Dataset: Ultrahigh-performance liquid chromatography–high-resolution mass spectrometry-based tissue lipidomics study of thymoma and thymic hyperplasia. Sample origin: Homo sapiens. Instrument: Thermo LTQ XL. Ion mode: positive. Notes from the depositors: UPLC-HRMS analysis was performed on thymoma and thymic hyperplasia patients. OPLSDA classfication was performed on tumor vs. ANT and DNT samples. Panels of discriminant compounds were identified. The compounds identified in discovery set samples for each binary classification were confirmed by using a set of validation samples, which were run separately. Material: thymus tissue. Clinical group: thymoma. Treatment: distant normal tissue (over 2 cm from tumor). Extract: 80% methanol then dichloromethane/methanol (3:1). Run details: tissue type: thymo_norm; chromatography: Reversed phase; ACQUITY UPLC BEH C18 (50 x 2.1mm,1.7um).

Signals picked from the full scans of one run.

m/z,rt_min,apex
480.425,1.84,1.4e5
391.284,1.84,1.3e5
436.342,1.85,1.4e5
1080.799,1.87,3.8e5
456.440,1.87,1.9e5
549.415,1.89,1.1e6
113.107,1.91,1.2e5
527.402,1.94,9.6e5
1036.773,1.94,5.8e5
436.399,1.94,8.6e4
992.747,2.01,8.3e5
505.389,2.01,7.4e5
770.668,2.03,1.4e5
113.107,2.03,1.1e5
368.425,2.05,1.1e5
948.721,2.06,9.1e5
483.376,2.08,6.4e5
115.122,2.12,9.5e4
904.694,2.14,1.1e6
461.363,2.14,2.1e5
113.107,2.17,1.4e5
102.127,2.21,2.4e5
860.668,2.23,1.2e6
816.641,2.30,1.1e6
113.107,2.32,1.4e5
115.122,2.34,9.4e4
102.127,2.36,2.6e5
772.615,2.37,1.1e6
115.122,2.45,9.8e4
113.107,2.47,1.4e5
728.589,2.49,9.9e5
177.034,2.49,1.2e5
102.127,2.51,2.5e5
113.107,2.52,1.4e5
102.127,2.54,2.6e5
684.562,2.58,8.4e5
177.034,2.58,1.2e5
113.107,2.60,1.5e5
113.107,2.68,1.4e5
115.122,2.68,1.1e5
640.535,2.69,7.1e5
102.127,2.79,2.6e5
115.122,2.79,1.0e5
596.509,2.81,5.8e5
484.471,2.92,1.8e5
552.482,2.94,4.0e5
115.122,2.94,1.1e5
111.091,2.96,8.7e4
508.456,3.08,2.5e5
111.091,3.12,8.5e4
113.107,3.13,1.4e5
102.127,3.15,2.6e5
177.033,3.17,1.1e5
115.122,3.17,9.9e4
113.107,3.19,1.5e5
464.430,3.23,1.5e5
113.107,3.23,1.5e5
492.461,3.23,9.3e4
102.127,3.25,2.6e5
115.122,3.27,9.7e4
177.034,3.33,1.2e5
516.425,3.38,4.4e5
488.393,3.38,1.1e5
420.404,3.38,8.9e4
448.435,3.38,8.5e4
102.127,3.40,2.4e5
113.107,3.42,1.4e5
111.091,3.42,8.8e4
115.122,3.58,1.1e5
113.107,3.60,1.6e5
113.107,3.66,1.5e5
113.107,3.75,1.5e5
115.122,3.75,1.0e5
113.107,3.89,1.5e5
102.127,3.91,2.9e5
115.122,3.91,1.0e5
113.107,3.97,1.4e5
698.498,3.99,1.6e5
113.107,4.01,1.6e5
102.127,4.05,2.8e5
111.091,4.05,8.6e4
102.127,4.08,2.8e5
448.389,4.12,8.7e4
492.440,4.14,1.3e5
177.033,4.14,1.2e5
556.528,4.14,1.0e5
429.372,4.16,1.2e6
447.382,4.16,1.2e5
391.284,4.16,9.5e4
102.127,4.22,2.4e5
431.351,4.23,5.5e5
476.409,4.25,8.5e5
177.033,4.37,1.1e5
102.127,4.38,2.8e5
512.503,4.42,2.7e6
115.122,4.47,9.4e4
102.127,4.49,3.1e5
538.518,4.53,1.6e5
102.127,4.57,3.1e5
462.146,4.57,2.2e5
